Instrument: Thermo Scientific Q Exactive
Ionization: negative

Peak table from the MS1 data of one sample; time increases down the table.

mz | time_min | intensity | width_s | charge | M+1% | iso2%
152.055 | 12.35 | 8.3e4 | 22 | - | - | -
89.024 | 12.36 | 5.6e5 | 3 | - | - | -
105.989 | 12.36 | 5.0e5 | 6 | - | - | -
134.047 | 12.36 | 4.1e5 | 75 | - | - | -
143.023 | 12.36 | 3.2e5 | 43 | - | - | -
135.971 | 12.36 | 1.3e5 | 76 | - | - | -
112.040 | 12.36 | 9.6e4 | 10 | - | - | -
183.995 | 12.37 | 8.6e4 | 5 | - | - | -
114.056 | 12.37 | 2.3e5 | 24 | - | - | -
200.020 | 12.38 | 3.5e5 | 7 | - | - | -
156.030 | 12.38 | 8.4e4 | 7 | - | - | -
128.035 | 12.39 | 3.7e5 | 5 | - | - | -
122.045 | 12.39 | 5.9e5 | 6 | - | - | -
248.197 | 12.39 | 2.0e5 | 11 | - | - | -
105.072 | 12.39 | 1.6e5 | 14 | - | - | -
130.041 | 12.39 | 9.0e4 | 2 | - | - | -
73.029 | 12.40 | 4.1e5 | 7 | - | - | -
212.067 | 12.40 | 2.6e5 | 30 | - | - | -
71.013 | 12.40 | 3.5e5 | 3 | - | - | -
281.248 | 12.40 | 9.8e4 | 2 | - | - | -
227.086 | 12.41 | 4.2e5 | 35 | - | - | -
265.082 | 12.42 | 8.4e4 | 8 | - | - | -
141.070 | 12.42 | 7.9e4 | 5 | - | - | -
87.027 | 12.43 | 3.1e5 | 6 | - | - | -
83.025 | 12.44 | 5.0e5 | 6 | - | - | -
115.040 | 12.44 | 3.3e5 | 3 | - | - | -
245.221 | 12.44 | 2.3e5 | 3 | - | - | -
244.977 | 12.44 | 2.1e5 | 3 | - | - | -
247.949 | 12.44 | 1.7e5 | 3 | - | - | -
74.003 | 12.44 | 1.6e5 | 5 | - | - | -
74.044 | 12.44 | 1.4e5 | 3 | - | - | -
118.000 | 12.44 | 1.3e5 | 3 | - | - | -
105.003 | 12.44 | 1.1e5 | 3 | - | - | -
399.154 | 12.44 | 1.1e5 | 6 | - | - | -
105.073 | 12.44 | 9.8e4 | 5 | - | - | -
167.136 | 12.44 | 9.2e4 | 3 | - | - | -
166.998 | 12.44 | 8.7e4 | 3 | - | - | -
210.061 | 12.44 | 7.9e4 | 7 | - | - | -
145.050 | 12.44 | 7.8e4 | 14 | - | - | -
185.159 | 12.44 | 4.9e5 | 2 | - | - | -
245.216 | 12.44 | 1.3e5 | 3 | - | - | -
197.040 | 12.44 | 1.2e5 | 20 | - | - | -
414.164 | 12.45 | 8.6e4 | 8 | - | - | -
168.041 | 12.45 | 8.3e4 | 17 | - | - | -
213.071 | 12.45 | 4.0e5 | 9 | - | - | -
152.046 | 12.45 | 1.3e5 | 3 | - | - | -
248.193 | 12.45 | 1.1e5 | 3 | - | - | -
228.081 | 12.46 | 2.2e5 | 12 | - | - | -
141.070 | 12.46 | 8.7e4 | 3 | - | - | -
207.051 | 12.46 | 1.6e5 | 9 | - | - | -
185.154 | 12.47 | 4.2e5 | 4 | - | - | -
125.018 | 12.48 | 2.6e5 | 6 | - | - | -
117.075 | 12.48 | 2.6e5 | 46 | - | - | -
248.200 | 12.48 | 1.1e5 | 6 | - | - | -
135.045 | 12.49 | 1.8e5 | 123 | - | - | -
148.051 | 12.51 | 2.4e5 | 6 | - | - | -
139.023 | 12.51 | 1.6e5 | 15 | - | - | -
98.007 | 12.51 | 1.4e5 | 10 | - | - | -
106.041 | 12.52 | 8.0e4 | 1 | - | - | -
253.086 | 12.52 | 3.1e5 | 10 | - | - | -
101.061 | 12.52 | 2.6e5 | 70 | - | - | -
140.963 | 12.52 | 9.6e4 | 8 | - | - | -
116.972 | 12.53 | 1.2e5 | 15 | - | - | -
119.947 | 12.54 | 1.2e5 | 31 | - | - | -
92.007 | 12.55 | 8.4e4 | 2 | - | - | -
95.033 | 12.56 | 1.8e5 | 14 | - | - | -
71.013 | 12.57 | 5.4e5 | 16 | - | - | -
116.007 | 12.59 | 2.2e5 | 18 | 1 | 17 | 17
118.014 | 12.59 | 8.0e4 | 15 | - | - | -
102.056 | 12.62 | 2.7e5 | 27 | - | - | -
246.056 | 12.63 | 1.3e5 | 22 | - | - | -
141.070 | 12.63 | 1.0e5 | 20 | - | - | -
247.032 | 12.66 | 1.4e5 | 8 | - | - | -
165.019 | 12.66 | 6.7e5 | 8 | 1 | 10 | -
261.067 | 12.67 | 1.9e5 | 23 | - | - | -
259.129 | 12.67 | 1.9e5 | 16 | - | - | -
136.051 | 12.69 | 4.9e5 | 5 | - | - | -
185.154 | 12.71 | 1.2e5 | 3 | - | - | -
330.020 | 12.72 | 1.5e5 | 8 | - | - | -
112.985 | 12.72 | 1.1e5 | 106 | - | - | -
348.087 | 12.72 | 2.6e5 | 20 | 1 | 15 | -
327.046 | 12.72 | 1.4e5 | 8 | 1 | 10 | -
184.997 | 12.74 | 1.1e5 | 3 | - | - | -
265.082 | 12.77 | 3.3e5 | 8 | - | - | -
159.029 | 12.80 | 3.8e5 | 14 | 1 | 7 | -
141.071 | 12.80 | 8.4e4 | 7 | - | - | -
140.964 | 12.82 | 9.8e4 | 17 | - | - | -
290.088 | 12.83 | 8.0e4 | 7 | - | - | -
140.962 | 12.84 | 1.0e5 | 5 | - | - | -
103.003 | 12.85 | 5.3e5 | 19 | 1 | 4 | -
309.039 | 12.85 | 2.2e5 | 10 | 1 | 11 | -
368.076 | 12.87 | 8.3e4 | 14 | - | - | -
204.970 | 12.93 | 9.3e4 | 27 | - | - | -
235.953 | 12.96 | 4.2e5 | 49 | - | - | -
181.009 | 12.96 | 1.3e5 | 34 | - | - | -
140.963 | 12.96 | 1.1e5 | 4 | - | - | -
196.994 | 12.96 | 9.9e4 | 50 | - | - | -
172.957 | 12.96 | 1.6e5 | 52 | - | - | -
246.981 | 12.96 | 7.9e4 | 28 | - | - | -
124.010 | 12.97 | 9.4e4 | 8 | - | - | -
